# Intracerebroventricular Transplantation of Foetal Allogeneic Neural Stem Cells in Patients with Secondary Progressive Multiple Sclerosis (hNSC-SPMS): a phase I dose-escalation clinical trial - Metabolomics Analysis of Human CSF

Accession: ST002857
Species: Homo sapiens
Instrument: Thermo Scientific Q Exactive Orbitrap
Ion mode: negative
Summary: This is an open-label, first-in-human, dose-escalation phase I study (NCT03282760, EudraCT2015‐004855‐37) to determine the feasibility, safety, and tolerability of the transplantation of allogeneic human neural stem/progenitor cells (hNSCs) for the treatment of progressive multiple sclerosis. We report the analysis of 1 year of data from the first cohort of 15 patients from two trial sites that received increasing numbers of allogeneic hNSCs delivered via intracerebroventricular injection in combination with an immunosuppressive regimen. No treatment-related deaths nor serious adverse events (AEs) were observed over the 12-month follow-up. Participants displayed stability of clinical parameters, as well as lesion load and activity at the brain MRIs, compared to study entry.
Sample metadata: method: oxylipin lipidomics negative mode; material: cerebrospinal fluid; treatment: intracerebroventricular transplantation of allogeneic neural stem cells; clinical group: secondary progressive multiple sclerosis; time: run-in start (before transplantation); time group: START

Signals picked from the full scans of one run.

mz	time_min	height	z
106.040	0.40	1.6e6	-
103.039	0.40	8.0e5	1
148.051	0.43	3.3e5	-
288.937	0.54	7.6e5	-
304.909	0.54	4.7e5	1
272.959	0.56	5.5e6	1
158.978	0.56	5.2e6	1
130.983	0.56	2.0e6	1
244.964	0.56	1.2e6	1
386.940	0.56	9.3e5	1
159.978	0.56	6.3e5	1
156.998	0.56	5.6e5	1
270.980	0.56	5.1e5	1
275.906	0.56	4.9e5	1
171.014	0.56	4.4e5	-
408.934	0.58	7.4e5	1
476.921	0.59	4.1e5	1
544.909	0.59	3.9e5	1
612.896	0.59	3.8e5	1
226.966	0.59	4.6e6	1
294.953	0.59	3.9e6	1
430.928	0.59	1.8e6	1
394.891	0.59	5.7e5	1
397.889	0.59	3.6e5	-
362.941	0.60	5.5e6	1
566.903	0.60	1.7e6	1
498.916	0.60	1.5e6	1
634.891	0.60	1.4e6	1
702.878	0.60	1.1e6	1
171.027	0.60	4.5e5	-
770.866	0.60	8.7e5	1
452.923	0.61	1.3e7	1
520.910	0.61	1.3e7	1
588.897	0.61	1.2e7	1
656.885	0.61	7.6e6	1
724.873	0.61	6.1e6	1
792.860	0.61	4.2e6	1
758.867	0.61	8.3e5	-
740.846	0.61	4.4e5	1
316.948	0.61	1.9e7	1
248.960	0.61	1.8e7	1
112.984	0.61	1.4e7	1
384.935	0.61	1.2e7	1
180.972	0.61	4.6e6	-
604.872	0.61	6.7e5	-
536.884	0.61	5.8e5	-
672.859	0.61	5.7e5	-
468.896	0.61	4.2e5	-
510.881	0.62	3.1e6	-
442.894	0.62	2.8e6	-
374.906	0.62	2.6e6	-
376.903	0.62	8.0e5	-
254.917	0.62	5.0e5	-
306.919	0.62	4.4e6	-
238.931	0.62	4.1e6	-
364.878	0.62	1.8e6	-
308.916	0.62	1.4e6	-
240.928	0.62	1.3e6	-
170.943	0.62	1.3e6	-
432.865	0.62	1.3e6	-
366.875	0.62	1.1e6	-
490.824	0.62	1.1e6	-
492.821	0.62	1.1e6	-
560.808	0.62	9.3e5	-
558.811	0.62	9.0e5	-
618.767	0.62	8.3e5	-
352.912	0.62	7.6e5	-
616.770	0.62	6.9e5	-
284.925	0.62	6.8e5	-
186.929	0.62	4.0e5	-
562.804	0.62	3.2e5	-
296.890	0.63	4.8e6	-
102.955	0.63	4.0e6	-
228.902	0.63	3.1e6	-
298.887	0.63	3.0e6	-
230.900	0.63	2.0e6	-
104.952	0.63	1.6e6	-
354.849	0.63	1.2e6	-
356.846	0.63	1.1e6	-
482.792	0.63	1.0e6	-
540.751	0.63	1.0e6	-
550.779	0.63	1.0e6	-
422.836	0.63	9.3e5	-
424.833	0.63	8.9e5	-
548.782	0.63	7.9e5	-
600.707	0.63	7.5e5	-
538.754	0.63	6.1e5	-
542.748	0.63	6.1e5	-
300.884	0.63	4.8e5	-
358.843	0.63	4.1e5	-
172.940	0.63	4.1e5	-
342.883	0.63	3.7e5	-
274.896	0.63	3.7e5	-
344.880	0.63	3.6e5	-
244.888	0.63	3.4e5	-
232.897	0.63	3.4e5	-
286.861	0.64	5.7e6	1
290.856	0.64	1.7e6	-
472.763	0.64	1.4e6	-
588.681	0.64	1.1e6	-
216.937	0.64	1.1e6	1
598.709	0.64	9.7e5	-
414.804	0.64	8.7e5	-
474.760	0.64	8.6e5	-
470.766	0.64	8.6e5	-
412.808	0.64	7.5e5	-
658.665	0.64	5.6e5	-
272.959	0.64	5.5e5	1
656.668	0.64	5.2e5	-
592.675	0.64	5.0e5	-
234.859	0.64	4.4e5	-
416.802	0.64	4.3e5	-
596.712	0.64	4.3e5	-
602.703	0.64	3.2e5	-
220.871	0.64	3.5e6	-
218.874	0.64	3.4e6	-
148.949	0.64	1.6e6	1
157.011	0.64	1.6e6	-
346.817	0.64	1.5e6	-
344.820	0.64	1.3e6	-
160.914	0.64	1.3e6	-
530.722	0.64	1.1e6	-
222.868	0.64	1.1e6	-
590.678	0.64	1.0e6	-
532.719	0.64	9.7e5	-
162.911	0.64	8.6e5	-
348.814	0.64	8.0e5	-
528.725	0.64	6.6e5	-
646.639	0.64	5.8e5	-
648.636	0.64	5.7e5	-
586.683	0.64	5.1e5	-
534.716	0.64	4.2e5	-
462.734	0.65	2.0e6	-
580.649	0.65	1.9e6	-
522.690	0.65	1.8e6	-
464.731	0.65	1.6e6	-
225.061	0.65	1.1e6	-
460.737	0.65	1.1e6	-
404.776	0.65	1.0e6	-
406.773	0.65	7.3e5	-
402.779	0.65	6.7e5	-
576.654	0.65	6.4e5	-
181.071	0.65	5.7e5	-
696.566	0.65	5.1e5	-
584.643	0.65	4.2e5	-
650.633	0.65	4.0e5	-
203.004	0.65	3.5e5	-
262.930	0.65	3.4e5	-
706.595	0.65	3.4e5	-
278.830	0.65	1.1e7	1
276.832	0.65	8.9e6	1
520.693	0.65	1.7e6	-
578.651	0.65	1.6e6	-
282.824	0.65	1.3e6	-
582.646	0.65	1.1e6	-
638.607	0.65	8.7e5	-
524.687	0.65	8.5e5	-
518.696	0.65	7.6e5	-
466.728	0.65	7.1e5	-
636.610	0.65	7.1e5	-
640.604	0.65	6.1e5	-
205.017	0.65	4.5e5	-
698.563	0.65	4.2e5	-
694.570	0.65	3.4e5	-
336.788	0.66	2.7e6	-
394.747	0.66	1.7e6	-
334.791	0.66	1.7e6	-
516.655	0.66	7.6e5	-
398.741	0.66	7.1e5	-
746.494	0.66	3.9e5	-
452.705	0.66	3.7e6	-
454.703	0.66	3.6e6	-
570.620	0.66	3.2e6	-
512.661	0.66	3.2e6	-
568.623	0.66	2.4e6	-
514.658	0.66	2.1e6	-
338.785	0.66	1.9e6	-
203.020	0.66	1.3e6	-
574.614	0.66	1.1e6	-
392.750	0.66	1.1e6	-
626.581	0.66	8.7e5	1
686.538	0.66	8.5e5	1
124.990	0.66	5.2e5	-
588.591	0.66	4.1e5	-
576.611	0.66	3.9e5	-
510.664	0.67	2.7e6	-
456.700	0.67	1.9e6	-
508.667	0.67	1.2e6	-
632.572	0.67	5.8e5	-
340.782	0.67	5.7e5	-
586.594	0.67	5.0e5	-
378.893	0.67	4.2e5	-
552.769	0.67	3.9e5	-
450.708	0.67	1.7e6	-
396.744	0.67	1.5e6	-
628.578	0.67	1.4e6	1
566.625	0.67	9.1e5	-
458.697	0.67	6.8e5	-
645.130	0.67	5.7e5	1
468.678	0.67	5.0e5	-
